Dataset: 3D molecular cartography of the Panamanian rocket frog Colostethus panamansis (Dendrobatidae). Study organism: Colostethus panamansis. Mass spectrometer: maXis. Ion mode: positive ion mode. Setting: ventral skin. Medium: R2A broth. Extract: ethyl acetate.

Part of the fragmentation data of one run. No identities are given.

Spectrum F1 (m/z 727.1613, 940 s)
above 50% of base peak: m/z 152.057
4-15%: m/z 131.090 138.069 147.083 153.038 153.063 244.131 277.098 310.137 362.108 364.064 404.125 447.222 454.101 470.268 557.257 568.844 647.797

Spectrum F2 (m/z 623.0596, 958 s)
above 50% of base peak: m/z 540.006
15-50%: m/z 393.970 413.977 415.972 455.988 475.995 477.991 558.018
4-15%: m/z 287.948 289.943 291.939 331.954 351.959 395.968 457.983 478.989 541.008 559.021

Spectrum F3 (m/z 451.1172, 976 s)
above 50% of base peak: m/z 152.055
15-50%: m/z 112.051
4-15%: m/z 110.025 113.054 136.058 153.062 168.003 205.867 213.014 244.095 244.114 257.892 281.956 296.026 311.978 350.095 350.125 412.083

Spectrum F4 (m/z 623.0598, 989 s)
above 50% of base peak: m/z 540.004
15-50%: m/z 393.970 413.977 455.988 475.993 477.989 558.017
4-15%: m/z 274.933 289.943 331.954 351.959 353.955 373.961 395.968 415.973 457.984 478.984 541.005

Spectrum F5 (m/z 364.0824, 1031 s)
above 50% of base peak: m/z 152.056
15-50%: m/z 153.048
4-15%: m/z 98.878 131.950 135.035 163.105 167.982 172.944 174.113 180.978 183.009 192.090 209.089 218.857 222.030 238.044 239.225 313.909

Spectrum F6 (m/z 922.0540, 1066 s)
above 50% of base peak: m/z 112.051 165.088 461.851 477.917 506.695 550.835 590.706 594.415 605.400 622.021 790.018 795.149 856.981

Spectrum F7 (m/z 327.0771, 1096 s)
above 50% of base peak: m/z 112.051 136.062
15-50%: m/z 178.016
4-15%: m/z 95.026 96.026 97.026 136.106 137.063 148.013 176.993 183.144 197.124 227.067 258.973 297.110 312.057
below 4%: m/z 175.118 265.167

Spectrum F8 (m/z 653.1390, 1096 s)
above 50% of base peak: m/z 136.062
15-50%: m/z 330.059 420.090 542.065
4-15%: m/z 112.048 210.083 213.012 213.086 215.137 231.093 263.081 306.048 348.073 416.172 426.160 450.158 539.305 585.291

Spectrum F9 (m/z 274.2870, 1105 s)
above 50% of base peak: m/z 256.267
15-50%: m/z 106.091 146.063 184.077 257.268
4-15%: m/z 150.073 156.080 176.011 181.062 182.093 190.095 197.074 202.088 209.187 223.902 231.255 240.241 253.038

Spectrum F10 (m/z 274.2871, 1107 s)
above 50% of base peak: m/z 106.089 156.089 184.074 202.085 203.088 213.102 227.177 256.265 257.266
15-50%: m/z 120.975 143.080 154.905 196.208 201.090 203.058 204.939 230.249 248.177

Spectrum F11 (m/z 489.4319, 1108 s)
above 50% of base peak: m/z 444.349
15-50%: m/z 445.359
4-15%: m/z 144.048 167.066 167.084 173.049 195.089 206.098 207.056 213.109 215.130 242.130 280.999 338.154 357.057 446.336 451.248 487.273

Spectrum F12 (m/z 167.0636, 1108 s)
above 50% of base peak: m/z 151.025
15-50%: m/z 108.064 115.031 133.051 137.008 139.984 152.025 156.997

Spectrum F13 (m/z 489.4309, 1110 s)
above 50% of base peak: m/z 444.351
15-50%: m/z 445.357 446.347
4-15%: m/z 130.049 142.131 146.083 162.030 182.117 191.033 195.061 206.144 270.055 345.085 388.215 395.164 396.189 426.335 428.343

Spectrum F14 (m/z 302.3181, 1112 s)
above 50% of base peak: m/z 107.088 284.292 300.085
15-50%: m/z 114.064 135.115 138.050 151.111 154.958 160.091 171.065 185.943 212.144 213.079 240.259 254.058 259.062 276.173 285.303

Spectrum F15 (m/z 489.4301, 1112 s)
above 50% of base peak: m/z 444.351
15-50%: m/z 445.351 446.353
4-15%: m/z 113.035 124.108 159.094 171.089 185.091 210.036 217.084 229.028 259.084 265.076 284.932 296.152 333.131 345.055 447.354

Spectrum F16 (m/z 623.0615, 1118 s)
above 50% of base peak: m/z 540.007
15-50%: m/z 393.970 413.974 455.989 475.992 477.987 558.017
4-15%: m/z 289.942 290.929 329.959 331.954 351.962 373.963 415.973 457.987 478.986 541.006 559.019

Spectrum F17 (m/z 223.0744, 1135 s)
above 50% of base peak: m/z 178.083 207.030 209.013
15-50%: m/z 105.071 107.047 132.081 148.084 155.976 177.169 178.110 179.120 183.101 187.961 188.966 191.005 192.009 192.985 197.193

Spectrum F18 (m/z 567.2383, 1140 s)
above 50% of base peak: m/z 247.075 431.208 477.215
15-50%: m/z 136.072 173.081 199.019 299.941 309.323 311.317 313.936 340.927 359.930 389.219 478.210 479.213 537.314 564.381 565.195

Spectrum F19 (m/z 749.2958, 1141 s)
above 50% of base peak: m/z 659.274
15-50%: m/z 125.059 169.077 194.011 219.072 221.114 294.105 326.162 329.114 417.156 429.194 431.201 467.217 569.268 657.260 660.268 703.244 731.402

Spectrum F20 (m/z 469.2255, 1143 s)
above 50% of base peak: m/z 128.064 159.114 171.010 226.999 266.174 268.082 294.070 297.137 299.236 308.258 313.116 317.074 331.139 339.125 345.965 369.314 423.205 436.336

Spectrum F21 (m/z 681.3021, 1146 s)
above 50% of base peak: m/z 591.283
15-50%: m/z 173.080 545.264 589.268 592.282 635.266 636.287
4-15%: m/z 125.061 179.064 182.050 195.064 287.154 323.174 351.159 362.138 397.207 518.180 546.267

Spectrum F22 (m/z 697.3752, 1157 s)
above 50% of base peak: m/z 95.085 133.104 145.084 197.066 211.087 227.109 229.152 241.091 273.090 325.067 345.080 365.152 366.206 381.140 383.224 427.321 488.186 695.496

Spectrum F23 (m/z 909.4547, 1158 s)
above 50% of base peak: m/z 173.094 265.130 281.059 298.954 327.117 341.086 355.072 376.091 390.082 393.045 408.320 439.127 509.261 587.565 608.974 841.429 864.415 907.442

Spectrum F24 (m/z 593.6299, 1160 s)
above 50% of base peak: m/z 310.310
15-50%: m/z 309.326 311.310 327.339
4-15%: m/z 165.048 194.160 211.059 240.985 253.102 273.151 313.163 328.342 353.013 375.201 412.118 419.290 573.320 591.274

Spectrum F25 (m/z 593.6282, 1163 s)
above 50% of base peak: m/z 310.315
15-50%: m/z 309.328 311.314 327.337
4-15%: m/z 123.034 178.091 197.138 199.095 281.144 318.796 321.234 328.336 354.889 391.196 429.151 497.244 517.280 591.289

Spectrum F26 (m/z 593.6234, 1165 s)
above 50% of base peak: m/z 310.313
15-50%: m/z 309.327 327.336
4-15%: m/z 139.144 155.020 158.890 184.131 199.019 279.190 311.109 328.341 349.143 368.226 381.150 385.171 403.053 440.147 547.311

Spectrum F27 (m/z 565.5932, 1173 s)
above 50% of base peak: m/z 282.279 310.312
15-50%: m/z 123.042 281.293 283.282 299.300 309.331 311.312 327.334
4-15%: m/z 154.057 277.154 293.974 321.267 328.334 343.096 562.298 563.335 563.384

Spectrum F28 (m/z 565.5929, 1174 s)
above 50% of base peak: m/z 282.280 310.311
15-50%: m/z 281.301 283.280 309.327
4-15%: m/z 156.987 195.108 209.088 237.007 282.214 299.310 300.302 311.324 327.336 335.226 522.170 563.258 563.346

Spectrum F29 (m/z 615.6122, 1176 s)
above 50% of base peak: m/z 97.060 112.076 125.137 155.071 173.022 181.051 237.066 237.110 237.137 249.115 283.137 312.909 315.157 319.230 337.104 346.151 429.244 595.201

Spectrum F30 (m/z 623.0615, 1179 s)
above 50% of base peak: m/z 540.008
15-50%: m/z 393.974 455.989 475.996 477.992 558.017
4-15%: m/z 289.945 291.938 331.954 333.951 351.963 353.955 395.975 413.979 415.974 457.977 478.995 541.008
